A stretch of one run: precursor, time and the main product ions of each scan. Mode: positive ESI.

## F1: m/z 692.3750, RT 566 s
Mass RA
692.3668 99
653.2614 25
647.4125 13
616.3555 22
593.2836 13
584.3237 18
583.3401 21
583.3080 20
578.2985 14
552.2879 46
551.3018 29
551.2837 100
520.2468 23
519.2567 39
495.2739 13
487.2227 29
441.2211 15
423.1262 16
398.2203 21
383.2520 18
362.8291 14
280.0852 13
223.1036 17
221.1082 15
180.1028 29
165.1039 17
133.0932 14
83.0548 20

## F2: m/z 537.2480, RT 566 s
Mass RA
525.2939 51
520.4384 37
516.2900 67
496.2839 43
494.2542 34
479.2813 33
474.3275 46
450.2404 35
443.7240 32
414.1812 32
411.1440 34
407.2688 35
393.1731 39
337.2159 32
337.0975 53
333.2051 37
313.1702 34
307.1448 32
265.1108 44
239.1273 35
223.0278 33
210.0931 32
198.0350 67
191.0142 100
166.1281 37
145.1196 48
127.0781 49
123.0410 43

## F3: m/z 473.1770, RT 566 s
Mass RA
437.2178 5
433.1995 8
416.2703 3
404.9807 4
385.3180 3
374.1274 4
364.1949 4
357.1514 3
351.1302 100
351.0040 6
350.1660 5
326.1685 4
320.1263 8
313.2876 5
286.8849 4
279.0932 3
259.1077 5
245.1119 3
243.0616 3
221.1681 3
214.0972 3
205.1302 5
197.1343 4
191.0736 7
183.1409 4
138.0440 3
85.0422 8
81.0732 5

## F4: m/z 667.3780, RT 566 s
Mass RA
649.4532 56
631.4361 52
629.3181 96
622.4362 48
609.7828 44
609.2786 66
608.2877 56
605.3982 44
591.1533 62
585.9429 82
582.3933 48
582.2543 52
562.8035 60
544.9765 58
539.8188 44
508.3020 44
500.2119 42
493.3026 48
443.8172 98
421.1014 42
414.1744 56
388.2328 82
369.1851 54
335.2261 62
279.1908 44
193.1184 48
167.0647 88
127.0785 100

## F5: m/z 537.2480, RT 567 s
Mass RA
525.2750 42
523.3312 37
497.2529 54
489.2503 35
451.2633 36
438.1570 32
433.2867 32
433.0855 86
421.1331 35
409.2524 54
370.2527 59
353.1735 35
337.0417 100
305.1021 49
290.2437 42
265.1048 44
263.1627 36
243.1351 32
238.1291 85
233.2182 37
227.1498 31
225.1516 32
224.1438 64
195.1429 34
149.0219 44
137.1319 37
123.0800 32
98.0591 35

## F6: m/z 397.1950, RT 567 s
Mass RA
397.1943 5
379.1878 2
362.2128 4
357.1474 100
356.2487 2
322.1902 3
316.2120 5
314.2191 3
312.1925 6
282.7319 2
277.2055 3
263.1727 2
232.1577 4
232.1391 4
231.1510 3
231.1392 10
219.1706 3
217.1254 4
217.1179 7
203.1462 11
201.1696 2
179.1061 3
143.0847 3
132.1002 2
132.0891 3
131.0890 3

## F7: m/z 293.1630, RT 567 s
Mass RA
275.1561 43
265.1979 55
252.2301 96
251.1263 54
244.2182 64
238.1892 50
226.1213 39
212.9632 51
211.1085 58
211.0971 51
197.0694 74
187.1558 65
186.1057 39
163.1513 46
163.1186 60
150.0235 39
149.0235 51
144.0844 39
137.0981 100
136.0867 50
121.1001 64
119.0845 40
116.0636 39
95.0879 46
91.0614 63
91.0564 55
91.0499 60
85.0285 49

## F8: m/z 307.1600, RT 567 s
Mass RA
307.1604 5
291.1255 23
291.1127 5
290.1126 100
279.1945 7
276.0900 12
275.1053 11
275.0862 25
269.0852 10
267.0030 4
262.1807 6
261.0745 23
256.1237 4
232.1443 7
227.1190 5
219.1705 8
204.0797 4
181.0584 4
177.1756 5
176.1104 3
173.1405 7
149.1298 8
149.0339 7
147.1265 4
135.1226 4
109.1054 4
109.1006 4
77.0013 3

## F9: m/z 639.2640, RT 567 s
Mass RA
639.2667 100
575.8815 10
575.2426 8
564.2751 12
542.8166 9
541.3410 9
533.3394 9
526.6599 8
464.1813 8
447.8768 9
413.1224 9
407.1918 14
400.7042 11
395.2040 11
361.1902 15
360.2414 9
356.0869 8
348.2173 8
316.2057 12
284.1495 23
283.8481 10
273.1032 13
268.9570 8
268.2045 8
253.1071 8
219.9972 8
165.0961 13
151.1499 12

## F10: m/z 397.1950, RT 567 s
Mass RA
357.1613 32
357.1450 100
356.2729 2
344.2765 2
310.2655 2
263.1792 2
231.1398 17
217.1249 4
217.1165 2
203.1429 3
203.0675 3
195.0605 2
190.1366 3
187.1515 2
175.1244 3
161.1116 3
132.9899 3
119.0829 2
117.0772 2

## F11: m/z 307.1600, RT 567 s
Mass RA
291.1147 20
290.1152 100
276.0974 5
275.1039 5
275.0906 15
261.1417 7
261.0711 12
257.2279 5
245.0562 3
224.1494 3
219.1825 12
210.1112 4
191.1121 4
187.1551 3
186.1492 13
184.1688 3
182.1165 5
182.0954 5
179.0649 7
159.1248 3
152.8909 4
150.0994 3
147.1175 11
127.0492 7
123.0531 4
121.1034 3
97.0632 3
93.0761 6

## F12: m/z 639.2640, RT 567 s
Mass RA
639.2703 100
622.2957 8
598.3283 8
596.3661 10
589.6913 12
565.3715 10
549.0033 17
533.4761 11
499.3379 9
493.2158 9
488.3027 13
479.7341 14
453.3437 9
436.2702 13
417.1968 9
417.1069 9
375.1918 10
337.1211 11
333.1447 13
313.1674 9
279.1179 10
261.1899 12
207.1371 11
189.0860 8
188.1042 8
184.1281 8
177.1698 11
149.1285 11

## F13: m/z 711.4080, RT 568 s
Mass RA
711.4143 100
680.1144 6
671.3443 15
671.2745 8
668.8323 9
629.2366 10
619.4069 6
612.2398 6
611.9796 9
580.3013 7
562.3113 6
537.7737 6
499.2379 6
487.2357 6
479.2073 8
474.2801 8
419.0525 6
407.1882 9
406.9870 9
387.1249 6
378.2368 16
364.1662 6
316.2166 9
273.1273 6
262.1154 6
238.1866 16
226.0588 7
195.1049 11

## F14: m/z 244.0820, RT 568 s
Mass RA
231.8259 19
230.1148 32
229.0957 19
229.0829 43
228.0782 60
217.1590 24
216.0951 38
215.0884 20
203.0881 26
202.0912 22
202.0744 100
201.0834 27
194.1154 24
189.0974 20
186.0967 23
175.0248 26
173.0797 19
167.0855 23
133.0992 26
123.0929 17
116.0507 18
115.0597 34
114.0985 50
105.0729 25
105.0289 34
91.0548 20
83.0902 23
77.0351 17

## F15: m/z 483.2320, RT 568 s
Mass RA
466.3432 8
442.2646 30
427.1999 9
401.2498 8
372.1877 11
357.1653 10
357.1384 16
331.1940 10
313.1544 15
303.2027 11
300.1859 8
297.1749 19
297.1636 11
295.1741 12
292.2371 9
266.1107 14
265.1081 30
239.1402 10
200.9067 22
196.1057 17
194.9216 31
177.1103 15
141.1778 9
133.0937 21
133.0855 100
123.0447 21
100.1111 10
89.0610 54

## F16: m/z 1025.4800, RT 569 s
Mass RA
1025.4688 100
1017.5045 1
1017.3806 2
1012.2264 2
1009.2859 2
1000.5800 2
986.5477 2
949.0127 2
941.9940 3
939.3886 1
916.1744 2
869.9722 3
858.4156 2
816.2605 2
801.0799 1
715.3218 2
713.1003 1
692.2994 4
691.3078 25
621.6005 3
564.2159 2
545.2510 2
524.2327 3
491.2896 3
489.3006 4
357.1447 1
219.1311 1
175.1047 1

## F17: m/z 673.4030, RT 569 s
Mass RA
663.0175 38
634.0045 62
633.4264 46
633.3226 66
629.3919 53
611.1484 62
602.2141 62
593.0938 58
586.4197 45
574.3136 66
552.0026 42
548.5733 38
543.3613 47
541.2920 49
519.2631 37
466.1125 41
457.0459 35
431.8938 74
429.2276 64
401.2469 37
359.1585 45
309.1055 38
294.1791 38
294.1451 38
276.2340 37
244.1830 53
162.1118 41
133.0961 100

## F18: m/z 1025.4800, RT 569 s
Mass RA
1025.4663 100
1018.0682 1
1017.5460 3
1015.2733 1
1009.2003 2
985.8491 1
984.4792 1
943.9405 1
926.4846 3
923.6337 1
869.8860 1
867.2845 2
839.3679 1
831.8104 1
775.0643 2
774.9126 1
743.4275 2
725.2783 2
721.2470 3
708.8550 2
696.3240 2
692.3156 4
691.3092 19
679.7420 2
668.2354 2
482.7411 1
357.1528 2
357.1339 1

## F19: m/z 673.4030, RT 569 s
Mass RA
656.3480 46
635.9724 79
635.7985 44
632.3317 42
583.8938 44
560.2775 44
546.2933 58
527.1717 47
509.3095 72
460.5102 51
453.7390 75
423.2119 53
408.2701 56
407.2874 40
369.1497 42
361.1948 60
357.1523 91
345.2050 42
338.1783 75
337.2357 65
296.2482 51
260.0802 47
221.0784 42
207.0592 40
153.0972 70
127.0748 42
103.0801 100
59.0490 44

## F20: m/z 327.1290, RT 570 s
Mass RA
287.1529 97
287.1043 67
286.2068 93
286.1025 37
281.1771 40
271.3188 38
240.0912 40
239.0834 37
237.1512 38
232.1802 42
229.1509 40
226.8748 55
226.1328 43
212.0589 42
207.1307 83
202.1603 40
199.1202 100
197.0973 37
189.1021 48
176.0786 37
172.0850 45
163.0526 42
159.1195 98
149.1010 82
100.9599 37
91.0591 43
89.0582 40
71.0528 40

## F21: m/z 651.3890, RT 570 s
Mass RA
651.3933 100
634.6858 4
618.3401 4
612.3808 4
611.2884 4
610.3304 6
606.2485 4
595.1541 8
585.3188 4
579.3425 4
577.3460 4
549.2545 5
544.3644 4
493.2710 10
479.2668 4
465.2375 5
453.2316 4
443.3932 7
428.3279 4
408.1970 4
367.2238 6
335.1812 5
335.0881 4
292.2039 4
269.1275 4
241.0734 4
192.1081 4
112.1062 4

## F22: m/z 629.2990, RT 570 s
Mass RA
629.2926 100
606.7878 4
595.4028 5
573.2220 4
537.3879 4
536.4680 4
498.2898 4
455.2996 7
421.2784 4
421.2620 8
412.1301 5
381.2450 4
374.2008 6
371.2173 7
357.1592 4
350.2463 6
348.2383 4
301.0723 4
239.1464 4
191.0943 6
161.1346 4
157.0511 4
153.1334 4
134.0728 5
133.0933 4
133.0862 4
90.0623 4
89.0583 6

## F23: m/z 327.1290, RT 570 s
Mass RA
295.0635 45
286.2693 39
285.2458 74
264.2338 39
252.1761 80
246.1129 49
228.1099 39
178.0646 41
175.1533 63
173.0583 51
169.0873 47
158.9931 39
157.1021 100
153.0828 53
147.1164 49
137.0990 43
133.0862 47
123.0835 55
121.0647 39
109.0712 59
99.0424 80
95.0846 74
94.0677 41
93.0643 49
93.0445 53
89.0624 53
81.0774 51
79.0544 78

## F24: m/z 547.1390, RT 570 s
Mass RA
529.3483 11
490.3027 24
488.3484 11
473.2757 16
464.9607 10
456.7655 16
440.2332 10
425.1116 9
411.0749 18
387.1769 9
380.2458 13
379.1572 12
377.2652 11
293.9336 11
266.1100 19
265.1107 100
265.0508 35
238.2338 8
234.0224 14
233.0198 29
207.0659 29
192.0428 11
189.0596 29
162.0387 8
161.0292 36
149.0229 15
119.0523 9
70.0660 9

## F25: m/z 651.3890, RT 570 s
Mass RA
635.7834 70
607.1931 59
604.3076 52
593.3248 62
589.4155 98
588.4825 48
584.5791 44
540.2465 100
497.1789 78
449.2240 68
447.2590 71
434.7606 62
434.0312 48
423.3361 52
417.2656 78
416.3265 78
385.3209 54
368.1118 67
341.7582 43
339.2118 43
337.1801 51
267.1172 44
238.1125 57
234.0521 62
202.0447 48
151.1190 60
129.0748 43
121.0706 65

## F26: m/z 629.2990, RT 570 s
Mass RA
629.2993 100
611.3971 3
611.0591 3
586.1813 3
583.3415 3
582.2726 4
543.2433 3
540.3491 3
522.4307 3
519.2004 3
509.2615 3
501.3027 6
475.2250 3
413.1133 3
357.1451 5
327.1877 4
320.2234 4
277.0487 3
252.1491 3
205.1278 3
191.1071 5
177.1116 3
135.1080 3
133.0891 3
103.0708 3
103.0406 3
89.0699 11
89.0611 8

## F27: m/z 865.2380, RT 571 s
Mass RA
865.2299 100
853.0230 3
848.7442 3
847.5630 2
845.6448 2
805.7181 2
805.3765 2
767.4131 2
764.4769 2
752.3332 2
745.3492 2
726.3773 3
598.3623 3
511.1521 2
463.2622 2
395.7170 2
393.1870 2
373.9529 2
333.1662 2
296.1892 2
291.2169 3
234.1133 4
231.1588 2
209.0777 3
189.0589 2
175.1332 2
171.0040 4
117.0897 2

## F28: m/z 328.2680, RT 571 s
Mass RA
311.1824 22
298.2437 29
289.1482 23
282.0936 26
269.1884 28
262.1754 26
251.0496 26
247.0778 20
241.1740 21
217.1860 21
213.1505 23
205.0269 23
200.1479 22
194.0633 100
187.1321 20
185.0974 23
179.1432 20
175.0753 20
174.1202 20
173.0491 31
162.1092 20
145.0594 20
125.0933 23
121.1004 40
120.0811 19
113.0580 28
113.0505 90
105.0371 22

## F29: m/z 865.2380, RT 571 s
Mass RA
865.2319 100
855.4531 3
847.4298 2
846.7878 2
829.4127 2
823.9072 2
823.4387 2
802.2826 2
798.4282 2
781.8248 3
732.4852 4
700.3072 2
695.3619 2
677.2340 2
600.5447 2
599.3722 2
563.0591 3
543.7514 2
480.2370 2
474.1655 2
457.2081 3
452.8582 2
395.1268 3
365.1399 2
304.2385 2
291.2146 2
257.1005 2
186.8436 2

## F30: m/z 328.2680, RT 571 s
Mass RA
310.2648 25
296.1646 21
287.2365 22
285.1905 22
270.1314 23
260.1456 21
257.1420 25
255.0278 26
251.1346 27
250.1619 24
249.0949 21
247.1368 19
246.1412 27
242.1973 27
236.1153 34
232.0983 35
229.1846 21
216.0355 19
211.0745 18
197.1352 21
187.2286 40
187.1173 47
184.8876 22
173.0603 20
105.0391 100
105.0022 27
91.0646 36
66.9913 18

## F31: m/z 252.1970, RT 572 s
Mass RA
237.1488 29
235.1771 46
233.1311 100
224.1351 29
223.1309 29
223.0963 29
222.1329 29
211.0963 25
211.0729 44
197.0423 29
195.1157 32
192.1019 33
183.1986 37
182.1526 26
180.1450 32
178.0770 26
169.0944 96
165.0938 32
164.1112 27
149.0261 26
131.0772 39
128.1050 52
126.0990 25
125.0990 30
122.1052 29
105.0702 44
94.0811 29
83.0856 25

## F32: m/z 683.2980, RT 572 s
Mass RA
638.3309 33
630.3764 49
618.5527 26
593.1641 35
587.0886 26
563.3470 40
553.3077 30
538.0720 26
507.2634 29
503.2608 29
503.1949 100
422.1107 35
413.1243 74
409.2826 30
379.1813 31
357.1541 67
350.2003 26
339.1115 27
325.8478 25
270.1229 26
265.1133 33
257.1674 43
241.2085 33
231.1286 26
207.1175 40
201.1723 32
177.1332 27
126.0340 25

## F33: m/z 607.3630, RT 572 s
Mass RA
600.2995 61
591.3960 55
590.3112 52
589.3627 55
561.2726 75
549.2925 100
548.2059 44
531.3387 62
531.2900 41
483.7655 44
465.2834 44
433.2707 44
433.2448 45
350.1935 41
339.1851 41
337.1888 61
327.0587 45
326.2515 42
324.2296 39
307.1683 38
291.1852 38
289.1119 41
251.0949 41
249.1716 39
247.0902 41
235.1633 53
211.0519 39
140.0715 44

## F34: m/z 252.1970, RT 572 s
Mass RA
250.2197 37
241.0508 31
238.1591 39
238.0908 100
237.1590 72
237.1484 36
237.1208 36
237.0780 39
225.0351 100
223.1008 63
212.0447 30
209.1251 30
207.1017 39
180.1332 56
167.0820 34
166.1238 29
162.9063 66
152.1092 37
145.0170 29
144.0607 33
141.0657 29
112.0740 34
98.9895 30
95.0941 70
91.0548 67
83.0942 29
81.0689 56
79.0537 39

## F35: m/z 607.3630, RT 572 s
Mass RA
596.0815 55
593.7816 51
576.1763 67
568.2556 51
544.1560 75
529.3397 55
526.3350 100
525.2502 51
519.4097 59
496.2593 51
488.2593 55
458.3637 78
448.2438 88
427.7361 61
419.3606 51
406.1814 53
375.0314 84
323.1849 57
307.1534 80
287.2107 51
287.1909 57
278.0670 51
253.1530 71
253.1021 51
202.1217 49
138.0992 67
127.0739 61
111.0862 73

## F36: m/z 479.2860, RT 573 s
Mass RA
479.2930 100
450.2234 7
447.2752 7
444.3002 15
440.2169 10
439.2650 22
439.2488 12
438.2146 7
433.3310 8
432.3132 14
431.7632 10
420.3211 13
405.2510 7
391.2863 8
379.0097 10
369.1393 14
352.1306 19
351.1419 17
351.1299 41
343.2439 13
337.1840 7
331.1895 8
321.3013 10
319.1897 8
290.0132 7
228.2090 19
195.0639 8
109.1017 8

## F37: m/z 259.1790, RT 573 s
Mass RA
244.0997 32
242.1604 42
233.1727 37
231.1123 40
217.0895 32
213.0812 37
211.0345 43
207.2229 71
199.1485 34
188.0829 40
187.1394 54
185.1228 69
177.0237 38
171.0445 37
164.0283 46
162.1335 43
148.0249 37
147.1196 85
147.0747 32
144.0916 38
142.0728 35
136.9334 100
133.1027 31
129.0756 32
119.0935 83
117.0661 32
97.0000 38
55.0569 32

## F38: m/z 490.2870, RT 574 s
Mass RA
449.1799 68
431.2986 51
430.3372 35
429.3254 61
410.3404 39
409.6939 39
409.1293 45
393.2621 35
392.1501 100
376.2567 93
375.2966 67
374.2683 43
369.0901 35
346.2516 36
335.0856 35
333.2272 48
318.9682 36
307.1474 87
270.9937 45
265.1418 80
261.2039 57
254.1214 42
229.1200 35
207.0655 39
157.0973 57
149.0343 41
123.0852 36
117.0934 43

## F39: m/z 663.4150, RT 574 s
Mass RA
642.3327 43
623.3020 46
623.2658 76
596.3320 42
567.5510 35
561.3403 39
545.3926 76
514.2866 35
512.2996 56
504.3146 42
501.3154 68
501.2361 67
492.3087 35
491.7461 70
476.2930 42
465.2320 49
449.3441 49
421.2353 37
357.1418 33
353.1905 43
292.2094 72
284.1447 100
270.1414 51
265.1179 43
239.1294 87
228.1710 42
185.0853 46
135.1176 42

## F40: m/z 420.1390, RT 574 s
Mass RA
417.7679 7
405.1138 8
403.2774 20
385.3108 8
383.2061 18
382.1956 100
379.1861 7
379.1449 21
361.2775 8
361.0781 10
360.2660 11
359.2773 20
338.0912 13
335.0496 8
328.1528 28
323.2403 8
282.1249 7
243.1219 7
239.9172 7
231.1205 8
209.1129 11
179.1479 7
146.9831 16
145.0716 10
135.1233 12
130.0694 12
127.0746 10
114.0961 6

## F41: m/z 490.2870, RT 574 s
Mass RA
490.2802 92
472.3047 49
451.2386 45
449.2694 31
449.2358 100
445.1670 41
431.2142 36
412.2144 30
409.1447 30
409.1037 35
404.1931 31
403.3221 41
403.2256 42
400.2415 31
389.3351 36
364.9716 44
361.2326 74
323.2180 47
303.1978 31
287.0510 31
277.1820 27
218.0663 29
207.1390 38
206.1765 46
161.0583 29
101.0600 40
100.0920 89
95.0864 27

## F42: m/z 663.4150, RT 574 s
Mass RA
646.4142 48
623.2369 50
623.1951 48
605.3423 96
601.3939 88
601.3608 48
544.2888 46
541.3259 96
537.2662 46
498.3212 63
451.3326 46
450.2961 50
431.2934 100
423.0370 52
377.2256 50
371.0535 52
365.2715 69
363.1885 63
360.2342 48
352.1536 54
330.8427 44
304.1990 50
295.0933 52
277.0995 44
191.1138 46
166.0904 54
158.1343 50
97.0641 67

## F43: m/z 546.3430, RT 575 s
Mass RA
546.3356 49
506.3995 16
506.3376 27
418.2162 18
417.2079 29
321.2526 35
290.1566 26
285.1687 20
278.2196 34
277.2296 46
277.2160 56
261.2404 18
257.2029 23
235.1192 21
233.2019 15
233.1870 20
219.1353 19
209.1288 19
207.1243 26
180.1219 19
177.0894 26
175.0952 42
165.0869 20
147.0695 22
133.0855 16
131.0727 45
131.0666 25
103.0377 100

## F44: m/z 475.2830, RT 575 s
Mass RA
458.3119 81
457.1397 23
434.2272 47
434.1732 36
431.2811 22
429.2415 30
415.2484 23
408.2202 44
399.0948 22
359.2604 24
353.1449 78
352.1543 36
352.1365 100
351.1363 83
347.1909 23
344.2086 22
323.1317 37
293.2676 28
281.0305 27
245.1520 29
236.1730 26
228.0326 22
226.0413 28
212.0719 26
207.1042 25
201.0706 31
157.0068 31
125.0951 24

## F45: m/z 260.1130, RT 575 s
Mass RA
260.1154 25
258.0416 5
255.9933 5
246.1197 15
245.1206 100
243.9102 6
230.1006 9
229.1028 4
217.0919 4
211.0248 4
209.1368 4
209.0778 3
203.1057 4
203.0877 4
191.9981 4
163.9683 4
159.1257 4
157.0973 7
150.0753 4
149.1004 4
144.0874 4
141.0131 3
136.9370 11
136.9269 6
135.0798 4
112.9910 4
105.0760 7
83.0800 4

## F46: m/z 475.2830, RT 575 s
Mass RA
458.3865 35
447.2742 49
434.3046 57
434.1537 51
413.3419 40
411.3901 100
400.7525 49
394.2955 91
391.2063 32
390.1623 33
372.1787 33
357.1485 48
353.1365 92
352.1359 62
335.8013 61
334.1823 42
308.1564 34
300.1635 49
264.1254 35
260.1572 34
252.2147 78
223.1342 38
181.1584 34
178.0918 44
173.1028 32
151.1097 32
123.1127 39
95.0847 54

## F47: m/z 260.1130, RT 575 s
Mass RA
252.1437 5
246.1385 9
246.1203 45
245.1270 100
245.1166 83
244.1191 10
242.1073 5
231.1069 12
218.1562 7
218.1122 7
204.1459 16
202.0127 5
185.0319 5
178.9612 5
176.0898 8
173.1041 6
170.9771 6
151.0388 5
149.1280 6
145.1071 5
141.0113 5
136.0387 6
128.0626 4
122.9650 4
121.0635 5
118.9186 12
109.1032 6
93.0732 5

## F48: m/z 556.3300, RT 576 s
Mass RA
547.2753 69
538.2820 56
515.2606 51
515.2430 45
510.2948 60
510.2592 45
509.2976 40
499.2770 56
495.2813 44
489.1925 95
475.2554 53
469.2840 69
441.3414 55
428.1181 53
415.1581 47
408.1586 40
350.1889 38
332.1949 44
331.1920 55
308.2606 53
296.1708 51
293.3086 45
291.2129 100
229.0707 40
224.0620 45
177.1019 47
168.1101 44
142.1773 69

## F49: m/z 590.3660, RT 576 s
Mass RA
590.3577 51
573.3632 23
549.3145 26
547.3762 25
501.2780 25
489.9591 100
461.2305 23
321.2559 25
278.2237 29
277.2272 39
277.2150 59
277.1436 23
254.1335 30
235.1171 47
233.2021 26
219.1294 29
216.1359 26
209.1224 34
203.1471 26
191.0972 41
147.0642 69
133.0862 37
131.0751 24
129.0920 23
103.0426 56
103.0353 28
89.0575 37
87.0455 22

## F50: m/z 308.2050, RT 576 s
Mass RA
292.1296 100
290.2006 16
280.0564 17
265.1712 26
263.1373 21
263.0947 39
262.0787 32
251.1726 20
235.1145 31
227.1103 21
207.1135 32
193.1017 24
184.9910 16
179.0862 15
175.0809 16
167.0877 15
166.0121 16
163.1295 19
161.1205 27
159.1282 18
157.1019 16
155.0854 27
147.1163 21
142.0825 25
133.1044 25
122.1056 21
121.1055 15
77.0359 18

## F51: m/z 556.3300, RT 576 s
Mass RA
547.8138 63
539.4193 54
539.1158 46
537.7924 54
516.2969 65
475.1147 61
471.2326 52
462.1665 50
454.7766 87
445.1953 52
432.1075 59
423.3304 85
422.2159 56
416.7579 54
386.1385 80
371.2032 46
368.1230 63
333.2455 52
304.1999 52
286.2114 52
273.2269 56
245.1183 83
243.2256 50
229.1509 78
197.0742 67
177.1110 50
93.0751 65
67.0683 100

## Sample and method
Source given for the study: cover crops
Preparation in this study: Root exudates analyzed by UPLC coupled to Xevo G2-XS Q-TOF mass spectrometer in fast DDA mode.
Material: root exudate
Study: CoverCrop RootExudates LCMS/MS DDA
Accession: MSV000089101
